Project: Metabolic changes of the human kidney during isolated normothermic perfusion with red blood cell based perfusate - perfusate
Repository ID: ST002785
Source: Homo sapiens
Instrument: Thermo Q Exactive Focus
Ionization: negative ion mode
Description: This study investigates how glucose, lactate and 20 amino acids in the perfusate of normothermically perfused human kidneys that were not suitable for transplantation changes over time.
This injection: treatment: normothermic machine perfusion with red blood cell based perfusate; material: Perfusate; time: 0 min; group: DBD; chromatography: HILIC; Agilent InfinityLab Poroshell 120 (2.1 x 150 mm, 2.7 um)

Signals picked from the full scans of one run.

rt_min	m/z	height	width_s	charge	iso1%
3.42	517.989	4.0e4	8	-	-
3.42	499.656	3.8e4	21	-	-
3.42	839.331	3.4e4	14	-	-
3.43	460.992	1.0e5	36	1	33
3.43	329.482	1.0e5	38	-	-
3.43	464.986	9.7e4	41	-	-
3.43	224.007	9.6e4	63	-	-
3.43	356.982	8.5e4	16	-	-
3.43	222.010	7.0e4	62	-	-
3.43	299.985	6.7e4	26	-	-
3.43	409.985	6.2e4	20	-	-
3.43	258.921	5.5e4	35	-	-
3.43	317.890	3.8e4	41	-	-
3.43	353.987	3.5e4	6	-	-
3.43	695.996	3.2e4	9	-	-
3.43	192.066	3.1e4	25	-	-
3.43	462.989	1.3e5	40	-	-
3.43	143.970	3.7e4	32	-	-
3.43	458.994	3.4e4	33	-	-
3.43	837.334	3.2e4	5	-	-
3.44	251.945	1.2e5	44	-	-
3.44	329.922	1.0e5	42	-	-
3.44	135.074	6.1e4	11	-	-
3.44	202.960	5.3e4	40	-	-
3.44	234.931	4.5e4	33	-	-
3.44	134.936	4.4e4	32	-	-
3.44	311.222	3.3e4	16	-	-
3.45	332.915	1.6e5	41	1	22
3.45	278.938	4.6e4	35	-	-
3.45	434.892	3.1e4	30	-	-
3.46	210.931	2.2e5	57	-	-
3.46	276.931	8.3e4	41	-	-
3.46	174.861	5.1e4	92	-	-
3.46	110.899	5.9e4	127	-	-
3.46	466.983	4.5e4	39	-	-
3.46	837.001	4.3e4	7	-	-
3.46	214.144	3.2e4	19	-	-
3.47	254.938	1.6e5	47	-	-
3.47	176.859	4.5e4	63	-	-
3.48	370.158	8.5e4	26	-	-
3.48	166.835	2.7e5	92	-	-
3.48	163.840	2.6e5	94	-	-
3.49	134.989	3.5e4	6	-	-
3.49	221.970	6.3e4	53	-	-
3.51	168.832	1.1e5	91	-	-
3.51	222.968	2.5e5	61	-	-
3.51	303.050	2.0e5	16	-	-
3.51	245.043	1.9e5	26	-	-
3.51	185.022	1.8e5	34	-	-
3.51	316.890	1.5e5	40	-	-
3.52	217.029	6.1e4	73	-	-
3.52	282.934	3.8e4	40	-	-
3.52	179.860	3.4e4	58	-	-
3.52	315.893	4.4e4	25	-	-
3.52	164.058	4.3e4	15	-	-
3.53	305.046	7.9e4	14	-	-
3.53	236.092	5.5e4	11	-	-
3.53	214.859	4.5e4	15	-	-
3.53	156.944	8.7e4	45	-	-
3.55	180.052	3.9e4	20	-	-
3.55	247.040	6.7e4	27	-	-
3.56	385.150	5.2e4	33	-	-
3.56	134.937	4.4e4	4	-	-
3.56	325.054	5.4e4	16	-	-
3.56	123.022	4.2e4	45	-	-
3.56	243.135	3.8e4	41	-	-
3.56	292.008	3.5e4	13	-	-
3.57	288.922	2.6e5	21	-	-
3.57	286.925	2.4e5	39	-	-
3.57	215.032	1.5e5	98	-	-
3.57	237.916	1.3e5	38	-	-
3.57	237.008	1.2e5	12	-	-
3.58	226.996	1.8e5	89	-	-
3.58	257.939	1.7e5	104	-	-
3.58	134.853	6.0e4	8	-	-
3.58	407.128	4.6e4	17	-	-
3.58	279.056	4.6e4	22	-	-
3.58	240.910	3.6e4	18	-	-
3.58	182.861	3.6e4	67	-	-
3.59	277.059	1.2e5	51	-	-
3.59	217.854	9.1e4	12	-	-
3.59	142.925	7.2e4	17	-	-
3.59	149.025	7.0e4	30	-	-
3.59	363.048	3.2e4	9	-	-
3.59	267.123	3.2e4	19	-	-
3.59	184.005	2.1e5	12	-	-
3.59	405.132	1.3e5	25	1	24
3.59	239.005	1.1e5	12	-	-
3.59	327.072	1.0e5	23	-	-
3.59	239.912	9.6e4	26	-	-
3.59	290.919	8.2e4	22	-	-
3.60	186.002	1.3e5	11	-	-
3.60	175.964	6.3e4	12	-	-
3.60	229.119	6.1e4	34	-	-
3.60	250.948	5.3e4	15	-	-
3.60	162.930	4.0e4	13	-	-
3.60	241.002	4.0e4	10	-	-
3.60	203.946	3.1e4	19	-	-
3.62	176.961	1.8e5	19	-	-
3.62	150.886	1.7e5	44	-	-
3.62	173.968	1.2e5	16	-	-
3.62	268.801	7.0e4	24	-	-
3.62	183.934	5.1e4	12	-	-
3.62	267.036	4.4e4	13	-	-
3.62	266.803	3.9e4	19	-	-
3.62	157.944	3.3e4	21	-	-
3.63	204.942	5.7e4	13	-	-
3.63	74.033	3.5e4	128	-	-
3.63	161.935	2.8e5	31	-	-
3.63	201.983	5.4e4	17	-	-
3.63	270.798	4.2e4	22	-	-
3.63	119.985	4.0e4	20	-	-
3.64	162.934	5.5e4	31	-	-
3.65	208.845	4.9e4	28	-	-
3.65	265.039	4.7e4	12	-	-
3.65	134.047	3.3e4	14	-	-
3.65	230.996	3.1e4	22	-	-
3.65	333.040	2.3e5	25	-	-
3.65	160.043	2.2e5	18	-	-
3.65	335.037	2.0e5	26	-	-
3.65	212.839	3.5e4	32	-	-
3.66	202.108	5.2e4	19	-	-
3.66	87.045	2.8e5	38	-	-
3.66	134.853	7.3e4	4	-	-
3.66	173.082	3.3e4	67	-	-
3.67	167.048	1.4e5	29	-	-
3.67	234.802	4.0e4	25	-	-
3.67	247.990	3.4e4	31	-	-
3.68	146.046	2.8e5	76	-	-
3.68	152.883	1.7e5	49	-	-
3.68	143.071	7.3e4	96	-	-
3.68	228.993	6.8e4	50	-	-
3.68	236.799	3.8e4	26	-	-
3.68	382.010	1.2e5	50	-	-
3.68	342.025	4.3e4	17	-	-
3.69	439.969	6.2e4	31	-	-
3.69	209.999	3.9e4	29	-	-
3.69	297.063	7.4e4	24	-	-
3.69	169.045	5.1e4	27	-	-
3.70	154.881	6.2e4	33	-	-
3.70	230.801	3.7e4	21	-	-
3.71	157.976	5.1e4	16	-	-
3.72	337.034	6.9e4	27	-	-
3.73	437.972	5.5e4	36	-	-
3.73	213.074	3.3e4	4	-	-
3.76	134.938	4.7e4	1	-	-
3.78	134.936	7.2e4	2	-	-
3.79	151.040	4.4e4	90	-	-
3.79	157.027	4.2e4	32	-	-
3.79	112.083	4.1e4	3	-	-
3.79	262.090	3.2e4	27	-	-
3.81	325.055	4.2e4	26	-	-
3.81	380.013	1.6e5	49	-	-
3.81	263.084	1.1e5	27	-	-
3.81	210.842	6.6e4	32	-	-
3.82	134.853	7.0e4	3	-	-
3.84	138.890	1.5e5	80	-	-
3.84	214.021	6.7e4	44	-	-
3.84	189.113	5.6e4	21	-	-
3.85	360.059	3.1e4	26	-	-
3.85	134.937	7.2e4	5	-	-
3.85	255.822	4.5e4	17	-	-
3.85	112.083	4.3e4	5	-	-
3.87	174.023	9.9e4	34	-	-
3.87	192.033	8.4e4	44	-	-
3.87	299.061	4.7e4	25	-	-
3.88	263.817	3.1e4	18	-	-
3.88	134.852	7.0e4	4	-	-
3.88	112.020	4.2e4	8	-	-
3.89	258.821	4.6e4	21	-	-
3.89	259.820	4.2e4	23	-	-
3.89	257.820	4.7e4	23	-	-
3.90	118.899	3.2e4	48	-	-
3.91	261.821	5.2e4	22	-	-
3.92	113.048	1.6e5	30	-	-
3.92	138.895	3.7e4	48	-	-
3.93	134.937	7.0e4	4	-	-
3.93	110.036	4.0e4	26	-	-
3.94	407.032	6.0e4	85	-	-
3.95	134.853	7.0e4	4	-	-
3.95	112.020	4.9e4	7	-	-
3.95	162.940	3.7e4	57	-	-
3.95	158.057	3.2e4	21	-	-
3.95	179.902	5.2e4	52	-	-
3.97	157.036	3.9e4	28	-	-
3.98	263.945	3.2e4	32	-	-
3.99	172.072	1.3e5	28	-	-
3.99	235.864	3.1e4	25	-	-
4.00	211.977	2.0e5	33	-	-
4.00	126.031	5.8e4	31	-	-
4.00	237.861	3.1e4	31	-	-
4.00	148.970	3.9e4	72	-	-
4.01	177.905	7.8e4	51	-	-
4.01	121.944	1.7e5	58	-	-
4.01	114.056	5.2e4	30	-	-
4.03	117.056	1.7e5	47	-	-
4.04	174.887	8.1e4	58	-	-
4.04	193.854	3.6e4	86	-	-
4.09	155.865	8.4e4	49	-	-
4.09	181.071	7.1e4	39	-	-
